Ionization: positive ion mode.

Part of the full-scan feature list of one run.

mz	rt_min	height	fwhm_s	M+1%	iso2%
534.348	0.73	2.1e5	9	-	-
502.467	0.74	4.4e5	9	-	-
502.376	0.74	3.8e5	9	-	-
505.890	0.74	2.8e5	9	-	-
505.333	0.74	2.6e5	9	-	-
515.008	0.74	1.8e5	9	-	-
520.332	0.74	1.4e5	9	-	-
541.495	0.75	9.6e5	9	-	-
510.460	0.75	7.1e5	9	-	-
513.355	0.75	4.7e5	9	-	-
534.886	0.75	4.6e5	9	-	-
523.936	0.75	4.1e5	9	54	-
545.345	0.75	3.1e5	9	-	-
547.358	0.75	2.6e5	9	30	-
531.483	0.75	2.2e5	9	-	-
547.433	0.75	2.0e5	9	-	-
511.339	0.75	1.8e5	9	35	-
519.942	0.75	1.4e5	9	-	-
548.544	0.77	4.6e5	9	-	-
513.411	0.77	3.8e5	9	-	-
523.972	0.77	3.5e5	9	-	-
531.259	0.77	3.5e5	9	-	-
520.603	0.77	2.6e5	9	-	-
517.461	0.77	2.3e5	9	-	-
518.374	0.77	1.9e5	9	27	-
511.243	0.77	1.7e5	9	-	-
519.401	0.77	1.3e5	9	33	-
527.334	0.77	1.3e5	9	-	-
535.452	0.77	1.2e5	7	-	-
539.539	0.78	6.3e5	9	-	-
510.282	0.78	3.8e5	9	-	-
515.445	0.78	1.9e5	9	-	-
503.205	0.78	1.7e5	9	-	-
523.450	0.78	1.6e5	5	-	-
549.560	0.79	1.0e6	9	-	-
508.991	0.79	1.6e5	9	-	-
507.478	0.79	1.2e5	9	-	-
536.475	0.80	9.5e5	9	-	-
508.516	0.80	8.0e5	9	-	-
517.371	0.80	6.8e5	9	-	-
523.303	0.80	6.1e5	9	-	-
548.473	0.80	5.5e5	9	-	-
540.534	0.80	2.6e5	9	-	-
548.610	0.80	2.1e5	9	-	-
525.374	0.80	1.7e5	9	-	-
515.262	0.80	1.6e5	9	-	-
510.620	0.80	1.3e5	9	-	-
515.480	0.81	1.2e6	9	-	-
505.498	0.81	9.5e5	9	-	-
533.455	0.81	8.9e5	9	-	-
537.578	0.81	7.2e5	9	-	-
523.600	0.81	3.8e5	9	-	-
520.439	0.81	3.5e5	9	-	-
510.525	0.81	3.4e5	9	-	-
541.261	0.81	2.8e5	9	-	-
527.158	0.81	2.3e5	9	-	-
535.429	0.81	2.1e5	9	-	-
522.560	0.81	1.5e5	9	44	-
547.507	0.81	1.4e5	9	-	-
511.466	0.81	1.2e5	9	-	-
523.893	0.81	1.2e5	9	-	-
517.558	0.82	8.0e5	9	-	-
528.482	0.82	4.9e5	9	-	-
508.333	0.82	3.7e5	9	-	-
540.446	0.82	2.5e5	9	-	-
538.280	0.82	2.1e5	9	-	-
526.556	0.82	2.0e5	9	-	-
543.581	0.82	1.7e5	9	-	-
546.613	0.82	1.7e5	9	-	-
547.232	0.82	1.3e5	9	-	-
503.378	0.82	1.3e5	9	-	-
539.282	0.82	1.3e5	9	-	-
545.401	0.84	4.5e5	9	-	-
525.287	0.84	1.8e5	9	-	-
531.235	0.84	1.5e5	9	-	-
526.484	0.84	1.3e5	9	-	-
582.529	0.87	2.9e5	10	-	-
550.629	0.87	2.7e5	10	-	-
576.467	0.87	2.1e5	10	-	-
559.131	0.87	1.9e5	10	122	-
577.420	0.87	1.4e5	10	-	-
569.526	0.88	1.2e6	10	-	-
565.601	0.88	8.6e5	10	-	-
577.370	0.88	4.7e5	10	33	-
561.400	0.88	3.9e5	10	-	-
560.264	0.88	2.9e5	10	-	-
587.500	0.88	2.4e5	10	-	-
579.437	0.88	2.3e5	10	36	-
588.578	0.88	2.2e5	10	-	-
585.287	0.88	2.2e5	10	-	-
591.887	0.88	1.7e5	10	-	-
598.528	0.88	1.3e5	10	-	-
578.586	0.90	6.5e5	10	-	-
560.546	0.90	2.9e5	10	-	-
553.390	0.90	2.4e5	10	29	-
551.558	0.90	2.4e5	10	-	-
599.537	0.90	2.4e5	10	-	-
596.596	0.90	2.2e5	10	-	-
563.538	0.90	1.5e5	10	-	-
560.903	0.90	1.3e5	10	-	-
551.328	0.91	2.0e6	10	40	7
562.313	0.91	1.7e6	10	-	-
574.490	0.91	9.8e5	10	-	-
589.591	0.91	8.5e5	10	54	-
562.452	0.91	2.5e5	10	-	-
551.967	0.91	2.3e5	10	36	-
595.540	0.91	2.2e5	10	-	-
593.942	0.91	2.1e5	10	-	-
579.871	0.91	1.5e5	10	-	-
575.285	0.91	1.4e5	10	38	-
596.474	0.91	1.4e5	10	-	-
561.486	0.92	9.2e5	10	-	-
599.572	0.92	6.8e5	10	-	-
589.426	0.92	3.9e5	10	-	-
567.304	0.92	2.4e5	10	39	-
588.468	0.92	2.3e5	10	-	-
591.570	0.92	1.4e5	10	-	-
561.560	0.93	1.6e6	10	-	-
592.499	0.93	1.0e6	10	-	-
594.599	0.93	9.5e5	10	-	-
581.525	0.93	7.3e5	10	-	-
586.562	0.93	6.7e5	10	-	-
589.517	0.93	5.6e5	10	-	-
592.607	0.93	3.8e5	10	-	-
590.427	0.93	3.8e5	10	-	-
564.465	0.93	3.1e5	10	-	-
585.523	0.93	2.4e5	10	-	-
591.257	0.93	1.3e5	10	-	-
581.453	0.93	1.3e5	10	-	-
578.522	0.94	2.8e6	10	-	-
561.523	0.94	7.0e5	10	18	-
550.558	0.94	5.7e5	10	-	-
597.488	0.94	3.2e5	10	-	-
580.601	0.94	3.0e5	10	48	-
593.552	0.94	2.9e5	10	32	-
560.868	0.94	2.6e5	10	-	-
552.358	0.94	2.1e5	10	-	-
562.588	0.94	1.9e5	10	-	-
579.496	0.94	1.2e5	10	-	-
569.382	0.96	1.4e5	10	35	-
571.506	0.97	3.9e5	10	-	-
571.471	0.97	3.8e5	10	-	-
556.442	0.97	2.5e5	10	-	-
587.548	0.98	9.9e6	10	38	9
565.566	0.98	8.4e6	10	39	-
577.519	0.98	7.1e6	10	-	-
551.503	0.98	6.5e6	10	40	6
561.310	0.98	4.7e6	10	-	-
560.521	0.98	3.6e6	10	-	-
555.511	0.98	3.5e6	10	40	-
560.303	0.98	3.5e6	10	-	-
557.527	0.98	2.7e6	10	38	-
583.542	0.98	2.5e6	10	-	-
593.597	0.98	2.4e6	10	-	-
565.520	0.98	1.9e6	10	41	9
585.557	0.98	1.8e6	10	-	-
571.542	0.98	1.5e6	10	-	-
589.480	0.98	1.4e6	10	-	-
563.576	0.98	1.2e6	10	56	-
599.503	0.98	9.5e5	10	-	-
562.563	0.98	8.2e5	10	-	-
561.449	0.98	6.1e5	10	-	-
595.381	0.98	4.7e5	10	33	-
573.558	0.98	4.5e5	10	42	-
563.317	0.98	4.4e5	10	-	-
558.560	0.98	3.5e5	10	-	-
576.571	0.98	3.3e5	10	-	-
554.497	0.98	2.3e5	10	-	-
568.574	0.98	2.0e5	10	-	-
595.603	0.98	1.7e5	10	-	-
598.490	0.98	1.4e5	10	-	-
576.537	0.98	1.3e5	10	-	-
559.433	0.98	1.2e5	10	-	-
575.501	0.99	3.2e6	10	41	-
573.487	0.99	2.4e6	10	-	-
579.534	0.99	1.7e6	10	39	-
550.491	0.99	1.5e6	10	-	-
591.533	0.99	7.3e5	10	42	-
570.529	0.99	5.3e5	10	-	-
562.491	0.99	3.4e5	10	-	-
569.490	0.99	2.9e5	10	-	-
597.521	0.99	2.3e5	10	-	-
568.228	0.99	1.6e5	10	-	-
563.503	1.00	2.3e6	10	40	-
563.464	1.00	8.3e5	10	-	-
590.519	1.00	2.5e5	10	-	-
550.467	1.00	2.3e5	10	-	-
569.313	1.00	2.0e5	10	-	-
565.910	1.00	1.7e5	10	-	-
597.340	1.00	1.3e5	10	-	-
553.458	1.00	1.3e5	10	-	-
559.517	1.01	8.9e6	10	-	-
591.495	1.01	2.5e6	10	-	-
597.557	1.01	8.0e5	10	39	-
567.329	1.01	7.7e5	10	31	-
577.480	1.01	7.7e5	10	-	-
591.607	1.01	7.2e5	10	-	-
551.355	1.01	6.9e5	10	-	-
572.546	1.01	6.7e5	10	-	-
577.592	1.01	6.6e5	10	-	-
